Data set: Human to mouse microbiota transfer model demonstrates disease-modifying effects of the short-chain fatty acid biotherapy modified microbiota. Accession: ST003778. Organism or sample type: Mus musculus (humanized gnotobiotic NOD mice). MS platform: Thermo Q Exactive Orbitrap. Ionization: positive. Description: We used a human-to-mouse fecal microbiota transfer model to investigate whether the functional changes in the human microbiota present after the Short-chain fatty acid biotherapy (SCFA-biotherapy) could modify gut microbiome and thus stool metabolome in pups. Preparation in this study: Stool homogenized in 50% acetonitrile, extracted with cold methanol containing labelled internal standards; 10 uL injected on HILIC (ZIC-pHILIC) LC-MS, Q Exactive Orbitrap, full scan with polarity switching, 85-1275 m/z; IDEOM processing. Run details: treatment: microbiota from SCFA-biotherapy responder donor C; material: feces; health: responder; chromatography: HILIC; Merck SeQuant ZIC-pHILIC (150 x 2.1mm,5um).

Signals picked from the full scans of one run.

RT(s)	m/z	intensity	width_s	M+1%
360	242.1026	2.6e6	88	-
360	281.0920	2.3e6	57	-
360	340.1383	2.1e6	44	-
360	260.1134	2.0e6	110	-
360	152.0709	1.8e6	34	-
360	252.1233	1.5e6	60	-
360	288.1429	1.4e6	69	-
360	168.0659	1.3e6	34	-
360	144.0658	1.2e6	32	-
360	271.1123	1.2e6	62	-
360	435.2230	1.2e6	14	-
360	355.1508	1.1e6	53	-
360	273.1451	1.0e6	90	-
360	284.1117	2.3e6	75	-
360	251.1030	1.4e6	33	-
360	302.1234	1.4e6	45	-
360	192.0690	1.3e6	33	-
360	358.1494	1.0e6	26	-
361	184.0973	2.2e6	74	-
361	295.1287	1.7e6	71	-
361	165.0549	1.3e6	39	-
361	315.1557	1.3e6	57	-
361	268.1301	1.2e6	46	-
362	243.0869	4.3e6	80	-
362	342.1538	2.6e6	41	-
362	248.1140	2.0e6	35	-
362	308.1120	1.9e6	86	-
362	168.1234	1.6e6	59	-
362	281.1136	1.4e6	15	-
362	259.1290	1.3e6	46	-
362	239.1030	1.2e6	27	-
363	201.0763	1.7e6	36	-
363	300.1437	1.5e6	39	-
363	197.0926	1.4e6	91	-
363	257.0813	1.2e6	63	-
363	220.0899	1.1e6	37	-
364	246.0977	1.3e6	33	-
364	215.1029	1.1e6	43	-
365	151.0968	3.7e6	119	-
365	214.1080	2.9e6	113	-
365	228.0871	2.3e6	49	-
365	238.1080	2.2e6	109	-
365	408.1656	2.0e6	38	-
365	235.0605	1.9e6	26	-
365	311.1833	1.4e6	24	-
365	233.1503	1.2e6	62	-
365	226.0824	1.2e6	97	-
366	235.1082	5.5e6	70	-
366	200.0923	5.5e6	60	-
366	196.0974	4.1e6	82	13
366	172.0972	3.5e6	68	-
366	283.1419	3.5e6	71	-
366	365.1454	2.4e6	70	-
366	202.1079	2.2e6	96	-
366	198.0767	2.1e6	53	-
366	203.1395	1.9e6	41	-
366	285.0758	1.7e6	67	-
366	234.0771	1.7e6	73	-
366	226.1190	1.6e6	47	-
366	256.1299	1.6e6	75	-
366	183.1133	1.6e6	39	-
366	286.1282	1.5e6	106	-
366	238.1289	1.3e6	82	-
366	262.1292	1.3e6	43	-
366	214.1187	1.2e6	76	-
367	270.0975	4.1e6	82	-
367	228.1235	2.3e6	73	-
367	188.0923	1.9e6	90	-
367	190.1079	1.7e6	107	-
367	253.1184	1.6e6	104	-
367	174.0766	1.5e6	74	-
367	128.0708	1.1e6	93	-
367	133.0763	1.1e6	50	-
367	251.1263	1.0e6	50	-
368	563.1378	2.6e6	26	-
368	225.0762	2.2e6	32	-
368	229.1184	2.1e6	75	-
368	284.1261	1.4e6	18	-
368	223.1081	1.4e6	79	-
368	146.0603	1.1e6	58	-
369	271.1292	2.0e6	28	-
369	218.1028	1.9e6	82	-
369	334.0894	1.5e6	71	-
369	111.0443	1.3e6	87	-
369	192.0871	1.2e6	86	-
369	313.1125	1.2e6	34	-
369	322.1435	1.0e6	23	-
370	141.1138	1.3e6	134	-
370	138.0552	1.0e6	54	-
370	351.1671	2.0e6	30	-
370	383.1533	1.4e6	48	-
370	203.0920	1.0e6	43	-
371	211.1081	3.8e6	89	-
371	224.1285	1.4e6	81	-
371	266.0662	1.3e6	54	-
371	329.1347	1.1e6	31	-
373	310.1469	2.0e6	51	-
373	140.0709	1.9e6	78	-
373	180.0660	1.3e6	94	-
374	301.1035	2.7e6	50	-
376	130.1593	1.3e6	89	-
376	101.0792	1.2e6	76	-
377	190.0504	1.4e6	37	-
379	186.0766	4.4e6	93	10
380	161.1006	1.0e6	50	-
384	425.1923	5.1e6	8	26
384	273.1231	2.6e6	5	-
384	242.1140	2.0e6	10	-
384	229.1437	2.0e6	5	-
384	351.1543	1.6e6	7	-
384	246.1233	1.4e6	5	-
384	335.1240	1.3e6	7	-
384	291.1465	1.2e6	4	-
384	240.0693	1.1e6	5	-
385	195.1232	4.1e6	7	-
385	355.1864	2.0e6	9	-
385	542.2719	1.6e6	7	-
385	369.1651	1.5e6	9	-
385	258.0797	1.1e6	13	-
386	239.1395	4.9e6	10	14
386	252.0870	1.9e6	79	-
386	266.1387	1.6e6	9	-
386	285.1576	1.4e6	89	-
387	230.1028	3.1e6	111	-
387	188.1286	3.1e6	11	-
387	336.1436	1.9e6	13	-
387	170.0816	1.8e6	114	-
387	376.1404	1.2e6	11	-
388	276.1084	1.3e6	98	-
389	254.1143	1.4e6	17	-
389	309.0865	1.2e6	28	-
390	156.0658	1.8e6	83	-
391	243.1341	2.8e6	89	-
392	134.0814	2.3e6	93	-
392	237.0870	1.3e6	83	-
392	118.0864	1.3e6	86	-
392	142.0866	2.8e6	83	-
394	224.1034	1.3e6	26	-
395	309.0375	2.4e6	41	-
396	130.0865	1.8e6	80	-
397	216.0871	1.5e6	88	-
399	155.0818	5.2e6	94	-
404	283.1079	2.3e6	72	-
410	227.1027	2.0e6	103	-
410	308.1722	1.0e6	77	-
413	290.1250	1.0e6	67	-
421	218.0928	2.0e6	67	-
421	212.1040	1.2e6	94	-
422	295.0803	1.9e6	57	-
425	158.0815	4.1e6	85	-
430	199.1082	2.6e6	67	-
431	124.0395	1.3e6	58	-
434	255.1456	1.1e6	47	-
439	276.1960	2.2e6	51	-
442	476.2758	1.1e6	28	-
446	462.2604	1.4e6	20	-
450	144.9825	2.6e6	15	-
450	146.9806	1.5e6	12	-
450	310.2743	1.1e6	13	-
451	256.0692	1.7e6	20	-
451	119.0818	1.5e6	4	-
451	651.3608	1.5e6	12	42
451	195.1234	1.1e6	13	-
451	103.0867	1.1e6	16	-
452	524.3717	5.5e6	11	30
452	281.0925	3.5e6	12	-
452	593.3329	3.0e6	13	40
452	568.3408	2.9e6	10	41
452	516.3002	1.2e6	10	-
453	274.1080	2.9e6	6	-
453	586.3420	2.0e6	6	35
453	149.0747	1.2e6	5	-
453	943.5263	1.1e6	5	-
454	630.2985	3.9e6	6	34
454	424.3072	1.9e6	10	-
455	522.3566	4.3e6	11	32
455	362.2541	3.4e6	6	-
455	453.8462	2.1e6	8	-
455	701.4939	1.9e6	8	-
455	393.2247	1.7e6	4	-
455	285.0761	1.6e6	10	-
455	426.1989	1.6e6	11	-
455	464.3138	1.6e6	9	-
455	309.2066	1.5e6	11	-
455	291.1959	1.4e6	8	-
455	151.0969	1.2e6	4	-
455	293.2119	1.2e6	4	-
455	376.1409	1.2e6	6	-
455	498.3467	1.1e6	8	-
456	219.0869	3.9e6	7	-
456	482.3247	1.8e6	9	-
457	351.1547	3.9e6	10	-
457	520.3402	3.8e6	9	-
457	253.0713	3.7e6	9	-
457	336.1441	3.1e6	8	-
457	480.3465	1.8e6	11	-
457	543.2754	1.3e6	5	-
457	396.1656	1.3e6	11	-
457	378.1181	1.2e6	5	-
457	393.1669	1.1e6	10	-
458	341.1703	4.2e6	11	-
458	329.1141	3.5e6	7	-
458	280.1174	3.1e6	12	-
458	354.1539	3.0e6	12	-
458	480.3093	3.0e6	8	-
458	316.3215	2.7e6	12	-
458	438.2984	2.7e6	9	-
458	334.1286	2.4e6	10	-
458	277.1183	2.4e6	7	-
458	478.2938	2.3e6	8	-
458	369.1671	2.0e6	18	-
458	276.0893	1.9e6	51	-
458	308.1501	1.8e6	11	-
458	329.1340	1.8e6	7	-
458	258.0798	1.7e6	21	-
458	320.1133	1.7e6	22	-
458	235.0604	1.4e6	6	-
458	326.2087	1.2e6	7	-
458	227.1395	1.0e6	20	-
459	380.1336	5.5e6	8	-
459	338.1354	5.2e6	5	20
459	298.0971	4.6e6	5	-
459	296.1487	4.2e6	7	-
459	482.3615	3.6e6	5	-
459	314.1227	3.6e6	47	-
459	370.1488	3.1e6	63	-
459	468.3068	3.1e6	5	-
459	293.1495	2.9e6	7	-
459	266.1393	2.7e6	10	-
459	338.1604	2.6e6	5	-
459	363.1558	2.6e6	10	-
459	350.1233	2.4e6	14	-
459	317.1136	2.4e6	15	-
459	154.0867	2.2e6	9	-
459	300.2901	2.2e6	12	-
459	266.1244	2.0e6	7	-
459	298.1420	1.9e6	10	-
459	337.1395	1.9e6	37	-
459	366.1550	1.8e6	11	-
459	225.0764	1.7e6	14	-
459	452.2790	1.6e6	6	-
459	368.1705	1.6e6	10	-
459	408.1662	1.6e6	13	-
459	332.1140	1.6e6	9	-
459	424.2819	1.5e6	5	-
459	364.1874	1.5e6	8	-
459	375.1556	1.5e6	6	-
459	419.1829	1.3e6	9	-
459	394.1495	1.3e6	9	-
459	380.1715	1.3e6	7	-
459	345.1447	1.2e6	14	-
459	387.1550	1.2e6	7	-
459	339.1915	1.1e6	14	-
459	260.1286	5.6e6	5	-
459	208.1338	4.9e6	5	-
459	326.1594	4.7e6	6	-
459	206.1184	4.6e6	5	-
459	325.1758	4.5e6	10	-
459	323.1240	4.4e6	7	-
459	306.1483	4.3e6	6	-
459	268.1298	4.2e6	5	-
459	252.1234	4.1e6	15	-
459	270.1336	4.0e6	21	-
459	336.2540	3.9e6	5	-
459	334.2382	3.9e6	6	-
459	306.1333	3.9e6	7	-
459	263.1393	3.8e6	12	24
459	287.1397	3.4e6	5	-
459	196.1338	3.1e6	5	-
459	321.1441	3.1e6	18	-
459	355.1859	3.1e6	10	-
459	168.1136	3.1e6	5	-
459	279.1345	2.9e6	30	-
459	335.1597	2.9e6	29	-
459	361.1398	2.9e6	11	-
459	333.1439	2.7e6	9	-
459	188.1288	2.6e6	6	-
459	198.1131	2.5e6	8	-
459	336.2291	2.5e6	5	-
459	541.2676	2.4e6	7	-
459	274.2745	2.4e6	15	-
459	304.1187	2.3e6	10	-
459	452.3208	2.3e6	47	-
459	278.1387	2.3e6	7	-
459	348.1445	2.3e6	12	-
459	305.1500	2.3e6	5	-
459	209.0926	2.2e6	8	-
459	273.1228	2.1e6	10	-
459	270.1468	2.0e6	7	-
459	290.1389	2.0e6	8	-
459	365.1715	1.9e6	7	-
459	251.1394	1.8e6	12	-
459	412.2454	1.8e6	6	-
459	405.1659	1.8e6	23	-
459	389.1705	1.8e6	6	-
459	280.1545	1.8e6	16	-
459	368.1128	1.7e6	9	-
459	271.1659	1.7e6	6	-
459	356.1696	1.6e6	5	-
459	227.1508	1.6e6	7	-
459	398.2323	1.6e6	4	-
459	207.1133	1.5e6	5	-
459	384.1653	1.5e6	9	-
459	329.1709	1.5e6	24	-
459	244.0978	1.5e6	5	-
459	204.1601	1.4e6	4	-
459	406.1510	1.4e6	6	-
459	234.1129	1.4e6	8	-
459	327.1924	1.4e6	7	-
459	344.2801	1.4e6	6	-
459	468.3361	1.4e6	5	-
459	252.1348	1.4e6	13	-
459	372.1652	1.3e6	13	-
459	367.1868	1.3e6	23	-
459	232.0972	1.2e6	12	-
459	388.1873	1.2e6	10	-
459	378.2486	1.2e6	8	-
459	305.1133	1.1e6	9	-
460	239.1394	5.2e6	11	-
460	542.2720	4.3e6	9	-
460	323.1595	4.2e6	8	-
460	262.1074	4.1e6	8	-
460	184.1086	4.1e6	5	-
460	127.0504	3.8e6	7	-
460	639.3249	3.7e6	9	44
460	254.1390	3.3e6	8	-
460	307.1658	3.3e6	7	-
460	443.1614	3.2e6	6	-
460	321.2175	3.0e6	7	-
460	237.1240	2.9e6	9	-
460	353.1699	2.8e6	41	-
460	364.1390	2.6e6	19	-
460	299.1730	2.6e6	11	-
460	258.1458	2.6e6	6	-
460	283.1285	2.5e6	9	-
460	343.1298	2.5e6	7	-
460	409.1647	2.5e6	11	-
460	250.1443	2.3e6	9	-
460	435.2247	2.2e6	7	-
460	242.1393	2.2e6	9	-
460	314.1601	2.1e6	27	-
460	301.1192	2.0e6	8	-
460	261.1239	1.9e6	11	-
460	349.1764	1.9e6	11	-
460	240.1349	1.9e6	16	-
460	253.1552	1.8e6	18	-
460	395.1821	1.8e6	10	-
460	444.2131	1.8e6	8	-
460	236.1287	1.8e6	7	-
460	332.1980	1.8e6	6	-
460	347.1606	1.8e6	12	-
460	330.1543	1.8e6	19	-
460	368.1334	1.7e6	21	-
460	421.1615	1.7e6	12	-
460	275.1393	1.7e6	6	-
460	243.0980	1.6e6	23	-
460	272.1497	1.6e6	11	-
460	302.1039	1.6e6	9	-
460	394.1979	1.6e6	7	-
460	249.1238	1.6e6	17	-
460	197.1291	1.4e6	10	-
460	157.0976	1.4e6	6	-
460	241.1282	1.4e6	30	-
460	273.1822	1.4e6	7	-
460	304.2274	1.4e6	4	-
460	241.1552	1.3e6	18	-
460	346.2130	1.3e6	5	-
460	252.1598	1.3e6	5	-
460	291.1338	1.3e6	44	-
460	319.1660	1.2e6	12	-
460	218.0824	1.2e6	6	-
460	417.1666	1.1e6	11	-
461	327.1543	5.6e6	10	-
461	325.1384	5.5e6	22	-
461	218.1392	5.2e6	9	-
461	174.1130	4.1e6	7	-
461	339.1540	3.7e6	15	-
461	220.0975	3.7e6	9	-
461	313.1169	3.3e6	10	-
461	337.1761	3.2e6	14	-
461	367.1500	3.2e6	8	-
461	308.1123	2.8e6	16	-
461	264.1232	2.8e6	14	-
461	309.1800	2.7e6	14	-
461	200.1398	2.3e6	5	-
461	212.1284	2.2e6	11	-
461	266.0663	2.2e6	8	-
461	549.2922	2.0e6	8	-
461	452.2418	2.0e6	8	-
461	381.1663	1.9e6	13	-
461	293.1134	1.8e6	31	-
461	297.1574	1.8e6	6	-
461	317.1505	1.7e6	10	-
461	318.3009	1.6e6	12	-
461	246.1130	1.6e6	6	-
461	318.1548	1.6e6	11	-
461	193.0979	1.4e6	5	-
461	258.1237	1.3e6	7	-
461	477.1472	1.3e6	6	-
461	396.1289	1.2e6	17	-
